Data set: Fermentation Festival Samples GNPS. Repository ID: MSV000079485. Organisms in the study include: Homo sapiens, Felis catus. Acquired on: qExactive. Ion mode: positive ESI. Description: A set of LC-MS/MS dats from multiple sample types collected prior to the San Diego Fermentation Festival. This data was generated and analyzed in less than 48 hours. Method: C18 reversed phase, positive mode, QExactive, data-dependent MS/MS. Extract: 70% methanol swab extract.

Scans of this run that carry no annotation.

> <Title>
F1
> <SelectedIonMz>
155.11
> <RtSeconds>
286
mass/charge & intensity \\
155.1065 & 6 \\
137.0959 & 4 \\
131.9742 & 23 \\
113.9638 & 100 \\
111.0804 & 3 \\
109.1014 & 25 \\

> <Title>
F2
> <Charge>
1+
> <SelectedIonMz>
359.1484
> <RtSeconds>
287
mass/charge & intensity \\
179.0701 & 100 \\
163.0751 & 90 \\
121.0285 & 87 \\
105.0338 & 69 \\

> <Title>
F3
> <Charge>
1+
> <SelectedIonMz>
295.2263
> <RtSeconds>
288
mass/charge & intensity \\
295.2262 & 69 \\
277.2155 & 55 \\
259.2058 & 10 \\
249.2213 & 9 \\
231.2112 & 12 \\
179.1428 & 100 \\
165.1272 & 24 \\
161.1326 & 14 \\
151.1118 & 22 \\
149.1326 & 11 \\
147.1166 & 26 \\
135.1167 & 18 \\
135.0807 & 9 \\
133.1011 & 26 \\
127.1118 & 24 \\
125.0961 & 11 \\
121.1014 & 21 \\
119.0857 & 23 \\
111.0806 & 11 \\
109.1014 & 24 \\
107.0859 & 24 \\
105.0702 & 19 \\

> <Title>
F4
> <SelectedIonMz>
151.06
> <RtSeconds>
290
mass/charge & intensity \\
107.0396 & 100 \\
106.0371 & 52 \\
105.0338 & 69 \\

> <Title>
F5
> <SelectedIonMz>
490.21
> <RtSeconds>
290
mass/charge & intensity \\
476.1086 & 8 \\
475.1057 & 81 \\
389.0887 & 5 \\
371.0797 & 32 \\
345.0637 & 5 \\
334.0956 & 70 \\
327.0531 & 4 \\
273.0771 & 5 \\
267.0533 & 12 \\
215.0224 & 4 \\
197.0119 & 10 \\
150.0629 & 4 \\
149.0596 & 100 \\
105.0338 & 85 \\

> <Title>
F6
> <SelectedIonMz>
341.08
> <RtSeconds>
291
mass/charge & intensity \\
281.0305 & 25 \\
263.0198 & 17 \\
237.0044 & 17 \\
218.9937 & 7 \\
210.9891 & 7 \\
180.9781 & 3 \\
149.0595 & 80 \\
148.9886 & 9 \\
105.0337 & 100 \\

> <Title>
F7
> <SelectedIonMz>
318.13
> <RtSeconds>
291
mass/charge & intensity \\
152.0675 & 45 \\
151.0650 & 74 \\
150.0629 & 100 \\
149.0596 & 70 \\
107.0395 & 6 \\
106.0371 & 22 \\
105.0337 & 24 \\

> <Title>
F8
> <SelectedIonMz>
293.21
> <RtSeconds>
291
mass/charge & intensity \\
293.2103 & 82 \\
275.1998 & 37 \\
223.1320 & 17 \\
177.1270 & 23 \\
165.1273 & 16 \\
163.1113 & 27 \\
159.1166 & 17 \\
155.1066 & 32 \\
151.1115 & 100 \\
149.0961 & 34 \\
145.1010 & 18 \\
137.0963 & 34 \\
137.0595 & 15 \\
133.1013 & 27 \\
131.0855 & 21 \\
123.0806 & 23 \\
121.1014 & 21 \\
119.0854 & 24 \\
109.1014 & 33 \\
109.0652 & 19 \\
107.0858 & 20 \\
105.0701 & 14 \\

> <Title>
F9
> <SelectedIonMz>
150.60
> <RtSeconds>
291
mass/charge & intensity \\
107.0397 & 14 \\
106.0371 & 100 \\
105.0337 & 37 \\

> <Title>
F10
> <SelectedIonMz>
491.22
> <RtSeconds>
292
mass/charge & intensity \\
491.2225 & 3 \\
476.1088 & 8 \\
475.1054 & 77 \\
389.0899 & 4 \\
371.0794 & 29 \\
345.0639 & 6 \\
334.0955 & 53 \\
327.0528 & 4 \\
285.0631 & 3 \\
273.0771 & 4 \\
267.0534 & 11 \\
197.0118 & 11 \\
179.0012 & 4 \\
150.0629 & 4 \\
149.0595 & 100 \\
105.0337 & 81 \\

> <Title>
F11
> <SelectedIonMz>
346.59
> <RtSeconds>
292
mass/charge & intensity \\
292.0354 & 4 \\
291.0337 & 17 \\
274.0253 & 4 \\
273.0234 & 17 \\
248.0093 & 5 \\
247.0076 & 27 \\
220.9921 & 12 \\
150.0628 & 6 \\
149.0595 & 60 \\
106.0370 & 9 \\
105.0337 & 100 \\

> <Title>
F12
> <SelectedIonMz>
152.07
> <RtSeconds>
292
mass/charge & intensity \\
152.0675 & 100 \\
108.0413 & 23 \\
107.0392 & 9 \\
106.0371 & 23 \\
105.0338 & 6 \\

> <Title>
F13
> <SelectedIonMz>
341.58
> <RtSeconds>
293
mass/charge & intensity \\
283.0258 & 25 \\
265.0152 & 14 \\
238.9999 & 16 \\
220.9900 & 6 \\
212.9839 & 8 \\
150.9840 & 7 \\
149.0596 & 83 \\
105.0337 & 100 \\

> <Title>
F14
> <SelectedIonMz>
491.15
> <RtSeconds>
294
mass/charge & intensity \\
476.1091 & 12 \\
475.1054 & 78 \\
375.1406 & 4 \\
371.0798 & 27 \\
345.0620 & 6 \\
334.0955 & 52 \\
327.0515 & 3 \\
285.0650 & 3 \\
273.0769 & 4 \\
271.1153 & 4 \\
267.0539 & 12 \\
197.0117 & 12 \\
150.0630 & 7 \\
149.0596 & 100 \\
106.0371 & 4 \\
105.0338 & 78 \\

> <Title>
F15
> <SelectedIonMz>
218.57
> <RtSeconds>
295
mass/charge & intensity \\
215.0224 & 17 \\
198.0151 & 6 \\
197.0119 & 51 \\
179.0011 & 11 \\
106.0372 & 10 \\
105.0338 & 100 \\

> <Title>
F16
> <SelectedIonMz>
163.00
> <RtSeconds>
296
mass/charge & intensity \\
145.0645 & 3 \\
139.9820 & 100 \\
116.9663 & 24 \\
105.0337 & 44 \\

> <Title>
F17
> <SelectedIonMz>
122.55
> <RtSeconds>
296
mass/charge & intensity \\
117.9662 & 18 \\
116.9662 & 43 \\
105.0697 & 14 \\
105.0337 & 100 \\
100.0247 & 57 \\

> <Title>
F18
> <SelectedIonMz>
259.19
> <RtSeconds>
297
mass/charge & intensity \\
189.1119 & 63 \\
171.1013 & 20 \\
153.0910 & 12 \\
143.1065 & 15 \\
135.0801 & 12 \\
125.0961 & 100 \\
117.0911 & 3 \\
107.0858 & 20 \\

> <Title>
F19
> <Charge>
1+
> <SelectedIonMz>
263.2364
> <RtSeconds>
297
mass/charge & intensity \\
263.2365 & 99 \\
245.2259 & 100 \\
219.2103 & 9 \\
189.1636 & 12 \\
179.1791 & 11 \\
177.1632 & 7 \\
175.1478 & 26 \\
165.1634 & 15 \\
163.1478 & 21 \\
161.1321 & 32 \\
151.1480 & 10 \\
149.1324 & 25 \\
147.1165 & 29 \\
137.1323 & 15 \\
135.1168 & 25 \\
133.1012 & 34 \\
123.1169 & 32 \\
121.1012 & 30 \\
119.0857 & 24 \\
109.1014 & 58 \\
107.0857 & 17 \\
105.0701 & 16 \\

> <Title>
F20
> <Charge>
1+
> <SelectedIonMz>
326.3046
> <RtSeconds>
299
mass/charge & intensity \\
326.3048 & 100 \\
308.2942 & 31 \\
284.2941 & 7 \\
266.2837 & 14 \\
254.2835 & 2 \\
137.1322 & 1 \\
123.1168 & 4 \\
111.1169 & 2 \\
109.1014 & 9 \\

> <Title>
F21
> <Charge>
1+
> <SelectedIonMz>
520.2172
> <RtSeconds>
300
mass/charge & intensity \\
337.1275 & 3 \\
193.0857 & 12 \\
149.0595 & 100 \\
105.0337 & 12 \\

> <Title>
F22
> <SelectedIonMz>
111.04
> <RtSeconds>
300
mass/charge & intensity \\
111.0921 & 14 \\
111.0806 & 100 \\
111.0443 & 69 \\

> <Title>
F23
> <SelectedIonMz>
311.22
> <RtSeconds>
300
mass/charge & intensity \\
293.2108 & 100 \\
275.2007 & 18 \\
247.2057 & 6 \\
181.1217 & 6 \\
169.1223 & 6 \\
167.1066 & 16 \\
163.1121 & 5 \\
159.1164 & 5 \\
153.0909 & 7 \\
151.1115 & 6 \\
149.0960 & 6 \\
145.1008 & 5 \\
142.9385 & 11 \\
137.0959 & 5 \\
135.1163 & 6 \\
133.1011 & 6 \\
125.0961 & 17 \\
123.1167 & 6 \\
121.1012 & 7 \\
109.1014 & 11 \\
107.0858 & 10 \\
105.0701 & 5 \\

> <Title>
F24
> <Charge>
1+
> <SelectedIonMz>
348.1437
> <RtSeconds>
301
mass/charge & intensity \\
165.0544 & 90 \\
149.0596 & 100 \\
121.0285 & 25 \\
105.0337 & 18 \\

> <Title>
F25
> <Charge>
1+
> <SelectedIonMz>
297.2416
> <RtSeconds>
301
mass/charge & intensity \\
279.2313 & 57 \\
261.2209 & 41 \\
243.2103 & 25 \\
233.2259 & 25 \\
173.1321 & 16 \\
169.1222 & 16 \\
153.1273 & 18 \\
149.1323 & 35 \\
149.0961 & 16 \\
145.1007 & 15 \\
141.1272 & 48 \\
139.1116 & 23 \\
137.1323 & 21 \\
135.1167 & 82 \\
133.1010 & 20 \\
127.1117 & 48 \\
123.1169 & 46 \\
123.0805 & 15 \\
121.1012 & 100 \\
119.0856 & 24 \\
109.1014 & 79 \\
107.0857 & 37 \\

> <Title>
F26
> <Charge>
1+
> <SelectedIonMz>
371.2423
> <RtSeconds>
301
mass/charge & intensity \\
371.2414 & 11 \\
227.1273 & 11 \\
189.1118 & 43 \\
171.1012 & 20 \\
153.0907 & 7 \\
143.1065 & 5 \\
135.0802 & 9 \\
127.1117 & 43 \\
125.0961 & 100 \\
109.1013 & 20 \\
107.0858 & 18 \\

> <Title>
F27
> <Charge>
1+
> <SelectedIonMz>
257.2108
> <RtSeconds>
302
mass/charge & intensity \\
221.1897 & 26 \\
211.2055 & 29 \\
203.1791 & 66 \\
193.1948 & 26 \\
175.1478 & 7 \\
161.1323 & 16 \\
151.1114 & 11 \\
149.1327 & 7 \\
147.1167 & 29 \\
139.1116 & 6 \\
137.1322 & 26 \\
137.0960 & 20 \\
135.1166 & 15 \\
133.1011 & 35 \\
123.1168 & 53 \\
123.0804 & 7 \\
121.1013 & 36 \\
119.0856 & 22 \\
111.1169 & 24 \\
109.1014 & 100 \\
107.0857 & 16 \\
105.0701 & 8 \\

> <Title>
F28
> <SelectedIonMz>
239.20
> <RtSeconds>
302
mass/charge & intensity \\
221.1895 & 38 \\
211.2054 & 27 \\
203.1791 & 89 \\
196.1216 & 15 \\
193.1948 & 27 \\
187.1169 & 8 \\
179.1791 & 10 \\
161.1323 & 17 \\
151.1118 & 14 \\
147.1166 & 36 \\
137.1322 & 29 \\
137.0959 & 24 \\
135.1168 & 16 \\
133.1011 & 41 \\
123.1169 & 58 \\
121.1013 & 38 \\
119.0856 & 28 \\
111.1170 & 25 \\
109.1014 & 100 \\
107.0857 & 20 \\
105.0701 & 12 \\
105.0338 & 11 \\

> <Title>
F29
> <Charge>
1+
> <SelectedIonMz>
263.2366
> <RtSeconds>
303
mass/charge & intensity \\
263.2365 & 97 \\
245.2259 & 100 \\
219.2109 & 9 \\
189.1634 & 13 \\
179.1786 & 8 \\
175.1479 & 26 \\
165.1634 & 15 \\
163.1478 & 19 \\
161.1323 & 28 \\
151.1478 & 8 \\
151.1115 & 7 \\
149.1323 & 21 \\
147.1166 & 27 \\
137.1323 & 13 \\
135.1167 & 27 \\
133.1011 & 36 \\
123.1169 & 30 \\
121.1012 & 34 \\
119.0856 & 28 \\
109.1014 & 49 \\
107.0857 & 23 \\
105.0701 & 18 \\

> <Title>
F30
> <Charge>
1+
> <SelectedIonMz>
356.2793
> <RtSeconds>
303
mass/charge & intensity \\
356.2791 & 39 \\
338.2682 & 24 \\
320.2598 & 10 \\
296.2577 & 99 \\
279.2312 & 15 \\
278.2471 & 17 \\
261.2206 & 27 \\
251.2365 & 14 \\
233.2259 & 8 \\
183.1376 & 22 \\
182.1171 & 7 \\
170.1536 & 20 \\
169.1586 & 9 \\
158.1173 & 14 \\
153.1270 & 9 \\
142.1587 & 28 \\
140.1067 & 30 \\
135.1165 & 11 \\
128.1433 & 100 \\
121.1013 & 13 \\
109.1014 & 11 \\
107.0856 & 7 \\

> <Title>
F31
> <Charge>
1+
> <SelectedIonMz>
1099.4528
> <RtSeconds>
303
mass/charge & intensity \\
1040.4396 & 70 \\
980.4142 & 100 \\
920.3973 & 88 \\
920.2349 & 5 \\
919.3781 & 5 \\
860.3774 & 80 \\
859.3680 & 16 \\
800.3530 & 49 \\
799.3477 & 5 \\
740.3330 & 32 \\
739.3234 & 19 \\
680.3068 & 23 \\
679.3020 & 8 \\
620.2880 & 21 \\
560.2686 & 7 \\
478.2632 & 5 \\
477.2592 & 6 \\
418.2448 & 13 \\
417.2417 & 7 \\
141.0691 & 5 \\
131.0855 & 5 \\
117.0700 & 5 \\

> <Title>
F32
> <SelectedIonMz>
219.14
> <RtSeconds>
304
mass/charge & intensity \\
217.0746 & 5 \\
213.0791 & 8 \\
205.1269 & 6 \\
199.0637 & 7 \\
196.1217 & 51 \\
187.1165 & 100 \\
185.0482 & 5 \\
182.1244 & 8 \\
178.1111 & 84 \\
173.1186 & 7 \\
172.1110 & 4 \\
169.1058 & 34 \\
168.1092 & 4 \\
160.1003 & 9 \\
159.1036 & 7 \\
142.0749 & 5 \\
133.0698 & 5 \\
133.0516 & 5 \\
131.0539 & 5 \\
124.0463 & 12 \\
122.0488 & 6 \\
115.0411 & 8 \\

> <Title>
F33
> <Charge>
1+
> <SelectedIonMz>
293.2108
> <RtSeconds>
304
mass/charge & intensity \\
293.2103 & 100 \\
275.1997 & 16 \\
247.2050 & 24 \\
223.1322 & 11 \\
179.1427 & 23 \\
177.1272 & 4 \\
165.1272 & 5 \\
163.1115 & 19 \\
159.1167 & 5 \\
151.1114 & 11 \\
149.0958 & 22 \\
149.0594 & 5 \\
145.1009 & 7 \\
133.1010 & 5 \\
131.0855 & 5 \\
127.1117 & 8 \\
123.0803 & 4 \\
121.1012 & 7 \\
119.0854 & 5 \\
109.1013 & 5 \\
109.0651 & 5 \\
107.0858 & 6 \\

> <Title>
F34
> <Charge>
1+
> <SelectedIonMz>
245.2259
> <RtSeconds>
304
mass/charge & intensity \\
245.2259 & 100 \\
217.1944 & 1 \\
203.1798 & 8 \\
189.1636 & 16 \\
189.1116 & 4 \\
177.1639 & 2 \\
175.1479 & 24 \\
163.1479 & 15 \\
161.1322 & 30 \\
149.1322 & 15 \\
147.1166 & 32 \\
137.1324 & 4 \\
135.1168 & 12 \\
133.1011 & 44 \\
125.0961 & 7 \\
123.1168 & 8 \\
121.1011 & 21 \\
119.0856 & 28 \\
109.1014 & 12 \\
107.0858 & 11 \\
105.0701 & 17 \\

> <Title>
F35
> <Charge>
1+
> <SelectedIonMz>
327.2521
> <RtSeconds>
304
mass/charge & intensity \\
327.2504 & 100 \\
291.2313 & 94 \\
263.2368 & 34 \\
245.2258 & 53 \\
193.1217 & 57 \\
175.1483 & 24 \\
163.1475 & 28 \\
161.1320 & 29 \\
149.1322 & 31 \\
147.1167 & 37 \\
139.1116 & 21 \\
137.1328 & 22 \\
135.1170 & 35 \\
133.1009 & 41 \\
125.0961 & 49 \\
123.1167 & 37 \\
121.1011 & 40 \\
119.0859 & 27 \\
111.1170 & 42 \\
109.1013 & 79 \\
107.0857 & 44 \\
105.0702 & 27 \\

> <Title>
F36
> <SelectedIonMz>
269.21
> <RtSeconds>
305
mass/charge & intensity \\
269.2110 & 86 \\
251.1999 & 63 \\
233.1894 & 32 \\
227.1999 & 12 \\
215.1790 & 38 \\
209.1896 & 100 \\
205.1949 & 18 \\
169.1584 & 65 \\
167.1431 & 14 \\
159.1164 & 11 \\
149.1324 & 27 \\
147.1167 & 29 \\
135.1167 & 35 \\
133.1011 & 39 \\
131.0858 & 20 \\
127.1117 & 21 \\
123.1167 & 21 \\
121.1013 & 48 \\
119.0854 & 14 \\
111.0444 & 16 \\
109.1014 & 59 \\
107.0857 & 31 \\

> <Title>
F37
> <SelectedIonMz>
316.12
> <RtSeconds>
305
mass/charge & intensity \\
150.0629 & 100 \\
149.0595 & 100 \\
106.0370 & 13 \\
105.0337 & 22 \\

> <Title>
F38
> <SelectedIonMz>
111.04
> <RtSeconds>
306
mass/charge & intensity \\
111.0921 & 16 \\
111.0805 & 100 \\
111.0442 & 78 \\

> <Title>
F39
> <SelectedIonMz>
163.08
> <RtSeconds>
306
mass/charge & intensity \\
139.9820 & 100 \\
119.0492 & 60 \\
116.9663 & 26 \\
105.0337 & 59 \\

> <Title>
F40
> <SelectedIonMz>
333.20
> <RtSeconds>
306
mass/charge & intensity \\
333.2029 & 41 \\
150.0629 & 95 \\
149.0595 & 100 \\
106.0371 & 7 \\
105.0337 & 12 \\

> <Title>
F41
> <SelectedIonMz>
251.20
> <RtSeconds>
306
mass/charge & intensity \\
251.2008 & 29 \\
233.1892 & 7 \\
219.1741 & 43 \\
215.1789 & 6 \\
201.1644 & 16 \\
195.1143 & 33 \\
191.1791 & 100 \\
165.1272 & 8 \\
163.1117 & 7 \\
159.1164 & 8 \\
149.1323 & 14 \\
149.0963 & 8 \\
145.1008 & 9 \\
141.0906 & 18 \\
137.0963 & 8 \\
135.1166 & 80 \\
133.1011 & 10 \\
123.1167 & 12 \\
121.1013 & 36 \\
119.0860 & 11 \\
109.1013 & 45 \\
107.0857 & 26 \\

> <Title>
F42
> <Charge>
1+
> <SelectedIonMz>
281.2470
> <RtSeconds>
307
mass/charge & intensity \\
245.2261 & 48 \\
179.1429 & 18 \\
175.1479 & 28 \\
165.1272 & 20 \\
163.1482 & 20 \\
161.1326 & 47 \\
155.1429 & 23 \\
151.1112 & 26 \\
149.1325 & 26 \\
147.1167 & 57 \\
137.1320 & 27 \\
137.0956 & 25 \\
135.1170 & 42 \\
133.1011 & 63 \\
123.1168 & 58 \\
123.0805 & 22 \\
121.1011 & 44 \\
119.0855 & 41 \\
111.1170 & 41 \\
109.1014 & 100 \\
107.0857 & 40 \\
105.0702 & 32 \\

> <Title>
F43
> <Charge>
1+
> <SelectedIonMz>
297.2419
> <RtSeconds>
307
mass/charge & intensity \\
279.2312 & 57 \\
261.2208 & 67 \\
243.2105 & 34 \\
233.2262 & 28 \\
183.1378 & 41 \\
173.1319 & 17 \\
155.1427 & 26 \\
151.1480 & 16 \\
149.1323 & 47 \\
149.0959 & 18 \\
147.1165 & 16 \\
141.1272 & 50 \\
139.1116 & 17 \\
137.1323 & 30 \\
135.1167 & 69 \\
133.1013 & 16 \\
123.1169 & 51 \\
123.0806 & 17 \\
121.1012 & 100 \\
111.0807 & 20 \\
109.1014 & 65 \\
107.0858 & 46 \\

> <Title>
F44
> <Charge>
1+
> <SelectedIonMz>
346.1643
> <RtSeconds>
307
mass/charge & intensity \\
163.0751 & 100 \\
149.0596 & 75 \\
119.0492 & 21 \\
105.0337 & 8 \\

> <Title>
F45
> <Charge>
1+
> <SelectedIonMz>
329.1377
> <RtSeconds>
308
mass/charge & intensity \\
163.0751 & 100 \\
149.0596 & 73 \\
119.0492 & 36 \\
105.0337 & 14 \\

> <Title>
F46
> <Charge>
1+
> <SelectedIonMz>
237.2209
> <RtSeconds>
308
mass/charge & intensity \\
237.2208 & 100 \\
219.2104 & 97 \\
191.1798 & 5 \\
177.1635 & 14 \\
163.1479 & 34 \\
151.1478 & 3 \\
149.1323 & 60 \\
139.1115 & 9 \\
137.1322 & 19 \\
135.1167 & 74 \\
127.1115 & 5 \\
125.0961 & 10 \\
123.1169 & 39 \\
121.1012 & 65 \\
113.0961 & 3 \\
111.1169 & 18 \\
111.0806 & 12 \\
109.1014 & 43 \\
109.0651 & 19 \\
107.0858 & 34 \\

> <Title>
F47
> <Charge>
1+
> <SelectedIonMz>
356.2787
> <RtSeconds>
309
mass/charge & intensity \\
356.2784 & 44 \\
338.2668 & 12 \\
320.2580 & 9 \\
314.2675 & 6 \\
296.2576 & 100 \\
293.2109 & 14 \\
279.2305 & 14 \\
278.2468 & 25 \\
261.2206 & 29 \\
243.2099 & 6 \\
233.2256 & 12 \\
184.1694 & 22 \\
172.1328 & 16 \\
170.1540 & 8 \\
154.1220 & 14 \\
142.1588 & 93 \\
140.1070 & 8 \\
135.1167 & 9 \\
128.1433 & 35 \\
121.1012 & 11 \\
109.1013 & 13 \\
107.0858 & 6 \\

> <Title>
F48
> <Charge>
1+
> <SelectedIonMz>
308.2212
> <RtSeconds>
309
mass/charge & intensity \\
290.2107 & 39 \\
262.2156 & 6 \\
192.1380 & 100 \\
164.1068 & 25 \\
138.1276 & 3 \\
135.0803 & 4 \\
125.0960 & 8 \\
107.0857 & 6 \\

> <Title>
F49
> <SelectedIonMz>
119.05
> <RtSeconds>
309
mass/charge & intensity \\
119.0492 & 100 \\
117.0704 & 1 \\
109.0650 & 38 \\
107.0491 & 6 \\
106.0416 & 4 \\

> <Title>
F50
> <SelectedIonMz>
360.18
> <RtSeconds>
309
mass/charge & intensity \\
307.2259 & 4 \\
279.2310 & 11 \\
177.0907 & 66 \\
167.1424 & 4 \\
163.0751 & 44 \\
149.0595 & 100 \\
105.0337 & 32 \\

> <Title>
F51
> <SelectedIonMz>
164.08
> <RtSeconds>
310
mass/charge & intensity \\
164.0786 & 100 \\
140.9819 & 11 \\
139.9822 & 3 \\
120.0526 & 32 \\
119.0493 & 7 \\
117.9661 & 3 \\
116.9665 & 2 \\
113.9638 & 5 \\
106.0371 & 9 \\
105.0338 & 4 \\

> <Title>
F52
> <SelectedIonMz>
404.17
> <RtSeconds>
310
mass/charge & intensity \\
221.0806 & 16 \\
177.0545 & 7 \\
149.0596 & 100 \\
105.0338 & 66 \\

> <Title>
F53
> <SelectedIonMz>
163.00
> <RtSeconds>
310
mass/charge & intensity \\
139.9820 & 51 \\
119.0492 & 100 \\
116.9664 & 7 \\
109.0648 & 3 \\
105.0337 & 58 \\

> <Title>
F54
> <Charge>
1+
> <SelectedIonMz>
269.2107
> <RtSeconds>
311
mass/charge & intensity \\
251.2008 & 14 \\
233.1898 & 8 \\
223.2052 & 21 \\
215.1797 & 5 \\
205.1947 & 9 \\
191.1787 & 5 \\
169.1012 & 4 \\
155.1064 & 100 \\
149.1325 & 6 \\
149.0953 & 5 \\
141.1272 & 33 \\
135.1166 & 15 \\
135.0803 & 5 \\
133.1007 & 5 \\
125.0960 & 41 \\
123.1169 & 12 \\
121.1012 & 22 \\
119.0855 & 4 \\
113.0962 & 15 \\
111.0807 & 5 \\
109.1014 & 15 \\
107.0857 & 12 \\

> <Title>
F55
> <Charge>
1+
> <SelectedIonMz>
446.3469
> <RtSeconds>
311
mass/charge & intensity \\
428.3344 & 5 \\
410.3253 & 29 \\
392.3150 & 4 \\
386.3249 & 12 \\
368.3151 & 47 \\
356.3156 & 4 \\
350.3044 & 56 \\
332.2940 & 51 \\
326.3040 & 6 \\
322.3099 & 7 \\
320.2940 & 25 \\
308.2942 & 100 \\
278.2836 & 49 \\
266.2827 & 7 \\
162.0754 & 5 \\
144.0654 & 4 \\
132.0653 & 4 \\
128.0703 & 6 \\
126.0550 & 10 \\
123.1170 & 4 \\
110.0606 & 5 \\
109.1014 & 6 \\

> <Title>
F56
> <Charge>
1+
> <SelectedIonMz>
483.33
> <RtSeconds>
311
mass/charge & intensity \\
465.3193 & 14 \\
447.3088 & 51 \\
429.2991 & 100 \\
419.3148 & 31 \\
411.2882 & 27 \\
401.3041 & 45 \\
393.2781 & 5 \\
383.2945 & 17 \\
319.2258 & 5 \\
307.2270 & 7 \\
293.2103 & 8 \\
291.2312 & 6 \\
287.2001 & 10 \\
277.2154 & 7 \\
189.1117 & 24 \\
171.1013 & 8 \\
163.0747 & 5 \\
153.0907 & 7 \\
135.0805 & 5 \\
125.0960 & 22 \\
123.0804 & 49 \\
107.0859 & 5 \\

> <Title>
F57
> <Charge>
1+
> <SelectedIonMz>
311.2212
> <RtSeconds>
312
mass/charge & intensity \\
293.2106 & 100 \\
275.2002 & 49 \\
265.2161 & 12 \\
247.2051 & 49 \\
229.1950 & 12 \\
167.1063 & 11 \\
163.1113 & 17 \\
153.1270 & 16 \\
153.0909 & 18 \\
151.1117 & 12 \\
149.0962 & 16 \\
135.1166 & 19 \\
135.0803 & 13 \\
133.1011 & 23 \\
131.0855 & 11 \\
125.0961 & 20 \\
123.1170 & 13 \\
121.1012 & 18 \\
119.0856 & 14 \\
111.0443 & 19 \\
109.1013 & 24 \\
107.0858 & 20 \\

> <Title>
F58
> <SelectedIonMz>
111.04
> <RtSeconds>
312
mass/charge & intensity \\
109.0085 & 100 \\

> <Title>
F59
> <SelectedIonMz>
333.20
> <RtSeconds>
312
mass/charge & intensity \\
333.2029 & 100 \\
150.0629 & 79 \\
149.0595 & 83 \\
135.1167 & 3 \\
121.1012 & 3 \\
109.1013 & 5 \\
107.0857 & 3 \\
106.0370 & 6 \\
105.0338 & 9 \\

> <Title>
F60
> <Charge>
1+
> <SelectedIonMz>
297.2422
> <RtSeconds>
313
mass/charge & intensity \\
279.2316 & 73 \\
261.2209 & 55 \\
243.2102 & 37 \\
233.2257 & 28 \\
173.1322 & 22 \\
163.1479 & 19 \\
163.1114 & 22 \\
151.1480 & 22 \\
149.1322 & 56 \\
149.0955 & 28 \\
147.1166 & 23 \\
145.1009 & 20 \\
141.1273 & 20 \\
137.1323 & 41 \\
135.1167 & 84 \\
133.1010 & 27 \\
125.0960 & 35 \\
123.1169 & 55 \\
121.1012 & 80 \\
111.0805 & 24 \\
109.1014 & 100 \\
107.0857 & 69 \\

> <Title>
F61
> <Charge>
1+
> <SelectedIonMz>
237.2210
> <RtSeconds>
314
mass/charge & intensity \\
237.2208 & 86 \\
219.2103 & 100 \\
219.1745 & 5 \\
201.1640 & 3 \\
191.1789 & 8 \\
177.1633 & 14 \\
167.1426 & 3 \\
163.1478 & 29 \\
151.1481 & 7 \\
149.1323 & 53 \\
137.1322 & 21 \\
135.1167 & 65 \\
125.1324 & 3 \\
125.0958 & 7 \\
125.0595 & 6 \\
123.1168 & 34 \\
121.1012 & 55 \\
113.0597 & 6 \\
111.1170 & 14 \\
111.0808 & 13 \\
109.1014 & 45 \\
107.0857 & 31 \\

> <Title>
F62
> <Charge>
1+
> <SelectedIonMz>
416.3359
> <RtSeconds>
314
mass/charge & intensity \\
380.3150 & 26 \\
356.3152 & 9 \\
338.3046 & 54 \\
326.3045 & 4 \\
320.2942 & 100 \\
308.2940 & 17 \\
278.2835 & 8 \\
132.0654 & 5 \\
102.0552 & 4 \\

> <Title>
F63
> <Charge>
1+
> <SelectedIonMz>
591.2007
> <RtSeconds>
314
mass/charge & intensity \\
411.3221 & 31 \\
307.0934 & 100 \\
177.1121 & 6 \\
163.0751 & 57 \\
133.0859 & 23 \\
105.0337 & 7 \\
